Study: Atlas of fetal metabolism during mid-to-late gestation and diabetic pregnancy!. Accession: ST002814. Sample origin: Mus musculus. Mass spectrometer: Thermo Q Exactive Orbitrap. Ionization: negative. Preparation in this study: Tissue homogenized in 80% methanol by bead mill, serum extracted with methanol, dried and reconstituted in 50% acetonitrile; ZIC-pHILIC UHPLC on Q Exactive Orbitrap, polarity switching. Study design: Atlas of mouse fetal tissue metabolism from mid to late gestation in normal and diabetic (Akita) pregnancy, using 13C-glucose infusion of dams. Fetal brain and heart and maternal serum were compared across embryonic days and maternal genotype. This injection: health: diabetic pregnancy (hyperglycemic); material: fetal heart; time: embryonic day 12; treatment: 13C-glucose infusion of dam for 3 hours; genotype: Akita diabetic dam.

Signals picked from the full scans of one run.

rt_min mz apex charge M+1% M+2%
22.68 222.9139 1.6e5 - - -
22.68 109.0392 9.2e4 - - -
22.68 83.0236 6.0e4 - - -
22.68 246.9290 5.4e4 - - -
22.68 136.0501 4.4e4 - - -
22.68 125.0342 3.8e4 - - -
22.68 305.9934 3.8e4 - - -
22.68 122.0344 3.3e4 - - -
22.68 134.0345 2.8e4 - - -
22.68 166.0604 2.3e4 - - -
22.68 107.0236 2.3e4 - - -
22.68 97.0392 2.3e4 - - -
22.68 110.0345 1.9e4 - - -
22.68 152.0450 1.9e4 - - -
22.68 288.8858 1.9e4 - - -
22.68 114.0182 1.8e4 - - -
22.68 95.0236 1.8e4 - - -
22.68 108.0188 1.6e4 - - -
22.68 99.0185 1.6e4 - - -
22.68 140.0451 1.6e4 - - -
22.68 82.0283 1.5e4 - - -
22.68 138.0294 1.5e4 - - -
22.68 150.0658 1.5e4 - - -
22.68 415.9905 1.4e4 - - -
22.68 139.0498 1.3e4 - - -
22.68 350.0191 1.3e4 - - -
22.68 164.0453 1.3e4 - - -
22.68 123.0185 1.1e4 - - -
22.68 138.0658 1.1e4 - - -
22.68 100.0025 1.1e4 - - -
22.68 330.0082 1.0e4 - - -
22.68 235.9036 9.9e3 - - -
22.68 149.0454 9.4e3 - - -
22.68 440.0056 9.3e3 - - -
22.68 184.9942 8.9e3 - - -
22.68 111.0549 8.1e3 - - -
22.74 228.9310 1.4e5 - - -
22.74 106.0396 1.2e5 - - -
22.74 166.9560 7.4e4 - - -
22.74 182.9554 7.0e4 - - -
22.74 294.9025 4.5e4 - - -
22.74 148.0502 2.9e4 - - -
22.74 132.0552 2.7e4 - - -
22.74 163.0613 2.3e4 - - -
22.74 124.0501 1.8e4 - - -
22.74 91.0286 1.8e4 - - -
22.74 175.0611 1.4e4 - - -
22.74 105.0443 1.2e4 - - -
22.74 92.0239 1.1e4 - - -
22.74 118.0396 1.0e4 - - -
22.74 162.0660 1.0e4 - - -
22.74 130.0396 9.6e3 - - -
22.74 179.0553 8.9e3 - - -
22.74 94.0283 8.1e3 - - -
22.74 521.9542 7.5e3 - - -
22.74 132.9658 7.4e3 - - -
22.79 183.0272 4.2e4 - - -
22.79 311.2946 2.2e4 - - -
22.79 166.0311 2.0e4 - - -
22.79 184.9342 1.9e4 - - -
22.79 107.0348 1.6e4 - - -
22.79 312.9137 1.4e4 - - -
22.79 336.8669 1.2e4 - - -
22.79 283.2127 1.1e4 - - -
22.85 250.9469 1.1e5 - - -
22.85 339.1987 1.1e5 - - -
22.85 194.9046 8.9e4 - - -
22.85 254.9183 8.2e4 - - -
22.85 354.8773 3.3e4 - - -
22.85 117.9272 2.9e4 - - -
22.85 184.9507 2.3e4 - - -
22.85 264.1597 1.2e4 - - -
22.85 114.9326 1.2e4 - - -
22.85 207.1380 1.1e4 - - -
22.85 319.2302 1.0e4 - - -
22.85 334.0181 9.7e3 - - -
22.90 297.1520 8.6e4 1 16 -
22.90 235.1204 7.7e4 1 17 -
22.90 182.9374 7.4e4 - - -
22.90 328.9240 6.8e4 1 14 -
22.90 292.1911 4.3e4 - - -
22.90 494.8664 3.8e4 - - -
22.90 314.8849 3.4e4 - - -
22.90 318.9035 2.9e4 - - -
22.90 316.9065 2.9e4 - - -
22.90 376.8593 1.8e4 - - -
22.90 143.9140 1.8e4 - - -
22.90 207.0109 1.8e4 - - -
22.90 447.9946 1.7e4 - - -
22.90 332.8953 1.5e4 - - -
22.90 235.1329 1.5e4 - - -
22.90 148.9510 1.4e4 - - -
22.90 234.1490 1.2e4 - - -
22.90 195.9047 1.2e4 - - -
22.90 547.9533 1.2e4 - - -
22.90 393.9555 1.2e4 - - -
22.90 392.8621 1.1e4 - - -
22.90 252.0317 1.1e4 - - -
22.90 395.0888 1.1e4 - - -
22.90 366.0463 9.9e3 - - -
22.90 414.8440 8.8e3 - - -
22.90 164.0339 8.2e3 - - -
22.90 378.0441 8.0e3 - - -
22.96 172.9566 1.1e5 - - -
22.96 490.8724 1.0e5 - - -
22.96 312.0102 9.5e4 - - -
22.96 492.8695 8.3e4 - - -
22.96 189.1304 7.2e4 - - -
22.96 488.8754 5.9e4 - - -
22.96 377.9818 4.2e4 - - -
22.96 226.1801 3.5e4 - - -
22.96 406.9010 3.4e4 - - -
22.96 221.1536 2.8e4 - - -
22.96 166.0760 2.4e4 - - -
22.96 361.2588 2.1e4 - - -
22.96 236.1647 2.1e4 - - -
22.96 308.0566 1.9e4 - - -
22.96 356.0000 1.9e4 - - -
22.96 154.9459 1.7e4 - - -
22.96 166.0455 1.7e4 - - -
22.96 286.0123 1.6e4 - - -
22.96 430.8696 1.6e4 - - -
22.96 195.1017 1.5e4 - - -
22.96 276.1959 1.5e4 - - -
22.96 428.8721 1.4e4 - - -
22.96 253.1437 1.3e4 - - -
22.96 417.9740 1.3e4 - - -
22.96 173.9563 1.2e4 - - -
22.96 107.9327 1.2e4 - - -
22.96 525.9714 1.0e4 - - -
22.96 307.9943 1.0e4 - - -
22.96 271.2270 9.2e3 - - -
22.96 96.9912 8.4e3 - - -
22.96 174.9530 8.0e3 - - -
22.96 461.0607 7.9e3 - - -
22.96 183.0027 7.3e3 - - -
23.01 235.1806 1.2e5 1 14 -
23.01 336.3263 2.7e4 - - -
23.01 247.1806 2.6e4 - - -
23.01 133.0643 2.5e4 - - -
23.01 105.9344 2.3e4 - - -
23.01 160.0753 2.2e4 - - -
23.01 329.2872 1.7e4 - - -
23.01 278.1865 1.6e4 - - -
23.01 444.1973 1.4e4 - - -
23.01 176.8422 1.4e4 - - -
23.01 248.1648 1.3e4 - - -
23.01 249.1598 1.2e4 - - -
23.01 632.1707 8.6e3 - - -
23.01 178.8418 8.4e3 - - -
23.01 172.9915 8.1e3 - - -
23.01 194.9389 8.1e3 - - -
23.07 114.9347 6.2e4 - - -
23.07 248.9723 3.8e4 - - -
23.07 123.9006 3.4e4 - - -
23.07 116.9329 3.3e4 - - -
23.07 167.1176 3.0e4 - - -
23.07 182.9958 2.9e4 - - -
23.07 160.9101 1.9e4 - - -
23.07 158.9103 1.8e4 - - -
23.07 233.1900 1.4e4 - - -
23.07 275.0913 1.2e4 - - -
23.07 219.2093 1.2e4 - - -
23.07 125.8987 1.1e4 - - -
23.07 184.9942 8.5e3 - - -
23.07 167.0810 8.3e3 - - -
23.12 163.1113 2.7e4 - - -
23.12 290.9014 1.6e4 - - -
23.12 183.0801 1.4e4 - - -
23.12 219.1384 1.2e4 - - -
23.12 95.0123 7.7e3 - - -
23.12 156.9506 7.1e3 - - -
23.18 224.9294 2.7e4 - - -
23.18 193.0968 1.1e4 - - -
23.18 126.9035 1.1e4 - - -
23.18 123.0436 8.2e3 - - -
23.18 94.0284 8.1e3 - - -
23.24 120.0440 2.8e4 - - -
23.24 146.9647 1.5e4 - - -
23.24 200.9106 1.3e4 - - -
23.24 135.0284 8.5e3 - - -
23.24 166.0390 7.7e3 - - -
23.24 184.9438 7.6e3 - - -
23.30 182.9800 2.4e4 - - -
23.30 101.9794 1.1e4 - - -
23.30 251.0310 8.7e3 - - -
23.30 235.9526 8.3e3 - - -
23.30 282.2795 8.0e3 - - -
23.36 182.9545 8.5e4 - - -
23.36 294.0620 8.9e3 - - -
23.36 412.9852 8.2e3 - - -
23.36 240.9035 7.9e3 - - -
23.36 139.0750 6.9e3 - - -
23.42 167.0524 2.0e4 - - -
23.42 166.0457 2.0e4 - - -
23.42 153.0907 7.3e3 - - -
23.48 114.9348 5.3e4 - - -
23.48 411.0884 8.3e3 - - -
23.54 223.0274 8.7e3 - - -
23.54 376.0380 8.7e3 - - -
23.54 184.9773 8.0e3 - - -
23.54 224.9981 7.6e3 - - -
23.54 240.8697 7.1e3 - - -
23.59 182.9351 9.5e4 - - -
23.59 184.9317 3.1e4 - - -
23.59 185.0272 1.8e4 - - -
23.59 336.8975 1.2e4 - - -
23.59 226.9248 1.0e4 - - -
23.59 94.9689 9.9e3 - - -
23.66 182.9872 8.0e4 - - -
23.66 396.0244 5.0e4 - - -
23.66 162.8920 1.0e4 - - -
23.66 136.0389 9.1e3 - - -
23.71 141.9363 1.3e4 - - -
23.77 184.9367 7.4e4 - - -
23.77 398.0197 2.0e4 - - -
23.77 194.0810 8.8e3 - - -
23.77 166.0249 8.1e3 - - -
23.83 182.8975 6.6e4 - - -
23.83 186.9322 2.9e4 - - -
23.83 184.9514 2.6e4 - - -
23.83 182.9968 2.5e4 - - -
23.83 374.0426 2.2e4 - - -
23.83 165.9961 1.8e4 - - -
23.83 77.0130 1.5e4 - - -
23.83 124.0059 9.9e3 - - -
23.83 168.1016 7.1e3 - - -
23.90 373.9802 1.1e4 - - -
23.90 88.0470 8.8e3 - - -
23.90 167.1063 7.9e3 - - -
23.90 105.0178 7.1e3 - - -
23.96 183.0296 5.0e4 - - -
23.96 109.9404 1.3e4 - - -
23.96 146.9859 1.0e4 - - -
23.96 135.9261 9.5e3 - - -
23.96 201.1120 8.1e3 - - -
23.96 281.1596 7.6e3 - - -
24.01 166.0774 3.0e4 - - -
24.01 184.9890 2.8e4 - - -
24.01 136.9408 1.1e4 - - -
24.01 213.1123 7.0e3 - - -
24.08 182.9378 8.0e4 - - -
24.08 136.9470 2.9e4 - - -
24.08 166.0313 2.4e4 - - -
24.08 167.0524 2.2e4 - - -
24.08 320.8943 1.2e4 - - -
24.08 184.9272 9.0e3 - - -
24.08 135.9610 8.7e3 - - -
24.08 87.0185 7.0e3 - - -
24.08 269.1388 7.0e3 - - -
24.13 182.9300 4.2e4 - - -
24.13 258.9201 2.6e4 - - -
24.13 491.9891 8.3e3 - - -
24.13 238.1207 7.2e3 - - -
24.13 292.0612 7.0e3 - - -
24.19 182.9810 1.2e4 - - -
24.19 288.1207 1.1e4 - - -
24.19 296.2584 9.0e3 - - -
24.19 179.9876 7.9e3 - - -
24.19 168.0290 7.8e3 - - -
24.19 237.1629 7.1e3 - - -
24.26 186.5168 1.1e4 - - -
24.26 294.1782 8.8e3 - - -
24.26 241.1435 7.2e3 - - -
24.31 182.8956 3.6e4 - - -
24.31 248.5808 1.3e4 - - -
24.31 219.2099 8.0e3 - - -
24.38 298.9125 2.5e4 - - -
24.43 166.0603 2.2e4 - - -
24.43 167.0523 2.1e4 - - -
24.43 77.0130 1.9e4 - - -
24.43 279.2321 9.8e3 - - -
24.43 172.0603 8.5e3 - - -
24.43 227.1642 7.8e3 - - -
24.50 276.9310 1.9e4 - - -
24.50 392.0304 1.2e4 - - -
24.50 288.0571 1.0e4 - - -
24.50 221.1537 8.0e3 - - -
24.50 169.1334 7.0e3 - - -
24.56 135.0648 1.0e4 - - -
24.56 470.0073 9.1e3 - - -
24.56 241.1801 8.0e3 - - -
24.61 182.9787 2.0e4 - - -
24.67 106.0395 8.4e4 - - -
24.67 219.9388 9.7e3 - - -
24.67 166.0818 9.3e3 - - -
24.67 181.0855 8.5e3 - - -
24.67 186.0757 7.9e3 - - -
24.67 195.1017 7.5e3 - - -
24.67 199.1442 7.4e3 - - -
24.67 298.1286 7.4e3 - - -
24.73 114.9348 3.7e4 - - -
24.73 197.9565 1.8e4 - - -
24.73 221.0809 8.4e3 - - -
24.79 183.0028 8.8e3 - - -
24.85 182.9461 2.5e4 - - -
24.85 182.9422 1.8e4 - - -
24.85 166.0386 9.8e3 - - -
24.85 139.0750 9.0e3 - - -
24.85 267.1080 8.3e3 - - -
24.85 184.9431 8.2e3 - - -
24.91 184.9894 2.2e4 - - -
24.91 164.9825 1.2e4 - - -
24.91 196.0964 9.9e3 - - -
24.91 261.1321 7.4e3 - - -
24.91 168.0651 7.3e3 - - -
24.91 167.9958 6.8e3 - - -
24.97 135.0284 9.1e3 - - -
24.97 256.0851 7.8e3 - - -
24.97 207.1127 7.8e3 - - -
25.03 182.9803 2.1e4 - - -
25.03 187.1325 9.8e3 - - -
25.03 309.1701 9.4e3 - - -
25.03 155.0335 9.3e3 - - -
25.03 181.0604 8.3e3 - - -
25.15 183.0276 5.1e4 - - -
25.15 182.8956 4.3e4 - - -
25.15 166.0600 2.1e4 - - -
25.15 185.0264 1.7e4 - - -
25.15 213.1484 9.8e3 - - -
25.15 408.1683 8.9e3 - - -
25.15 244.1698 8.1e3 - - -
25.21 166.0758 3.2e4 - - -
25.21 432.0222 9.7e3 - - -
25.21 211.1438 7.4e3 - - -
25.21 75.0143 7.4e3 - - -
25.21 167.0809 7.0e3 - - -
25.27 607.1117 8.2e3 - - -
25.27 97.0280 7.4e3 - - -
25.27 105.0178 7.1e3 - - -
25.33 165.9958 1.5e4 - - -
25.33 186.5167 9.5e3 - - -
25.33 104.9986 7.9e3 - - -
25.33 281.1596 7.1e3 - - -
25.39 166.0646 1.9e4 - - -
25.39 156.0110 7.6e3 - - -
25.45 167.0524 2.4e4 - - -
25.45 312.1444 8.9e3 - - -
25.45 183.0020 7.7e3 - - -
25.51 166.0284 3.1e4 - - -
25.51 123.0436 9.9e3 - - -
25.51 118.9027 8.9e3 - - -
25.51 308.0565 8.2e3 - - -
25.51 282.2794 7.2e3 - - -
25.57 182.9347 9.6e4 - - -
25.57 106.0395 4.7e4 - - -
25.57 166.0597 2.3e4 - - -
25.57 184.9261 1.1e4 - - -
25.57 99.0185 1.0e4 - - -
25.57 420.1682 1.0e4 - - -
25.63 240.1231 7.1e3 - - -
25.68 182.8976 6.0e4 - - -
25.68 182.9970 2.9e4 - - -
25.68 184.9946 9.7e3 - - -
25.68 198.0758 8.7e3 - - -
25.68 203.0548 7.5e3 - - -
25.68 139.0134 7.0e3 - - -
25.75 183.0299 4.4e4 - - -
25.75 184.9869 3.3e4 - - -
25.75 167.0524 2.5e4 - - -
25.75 356.1003 9.0e3 - - -
25.75 221.1171 7.0e3 - - -
25.86 182.9928 5.2e4 - - -
25.86 184.9516 2.6e4 - - -
25.92 182.9905 9.5e4 - - -
25.92 184.9682 1.8e4 - - -
25.92 166.0644 1.5e4 - - -
25.92 170.0938 7.6e3 - - -
25.92 371.0707 7.4e3 - - -
25.92 311.1124 6.9e3 - - -
25.92 211.0965 6.9e3 - - -
25.98 184.9367 3.2e4 - - -
25.98 166.0458 2.5e4 - - -
25.98 253.1437 7.1e3 - - -
26.03 454.1737 8.1e3 - - -
26.15 182.9276 2.6e4 - - -
26.15 279.2321 8.1e3 - - -
26.21 166.0457 2.2e4 - - -
26.21 187.1324 9.2e3 - - -
26.27 166.0603 2.4e4 - - -
26.27 94.9915 2.0e4 - - -
26.27 256.0852 7.8e3 - - -
26.32 182.9357 9.8e4 - - -
26.32 182.9871 8.5e4 - - -
26.32 166.0645 1.6e4 - - -
26.39 184.9522 2.6e4 - - -
26.39 166.0392 9.3e3 - - -
26.44 182.9808 2.6e4 - - -
26.44 88.0470 8.4e3 - - -
26.44 184.9432 7.6e3 - - -
26.44 227.1642 7.3e3 - - -
26.50 241.1799 7.6e3 - - -
26.50 231.0717 7.2e3 - - -
26.56 136.0390 8.2e3 - - -
26.56 123.0436 7.7e3 - - -
26.61 182.9559 8.5e4 - - -
26.61 183.0268 3.4e4 - - -
26.61 184.9853 1.9e4 - - -
26.61 166.0643 1.5e4 - - -
26.68 167.0524 2.7e4 - - -
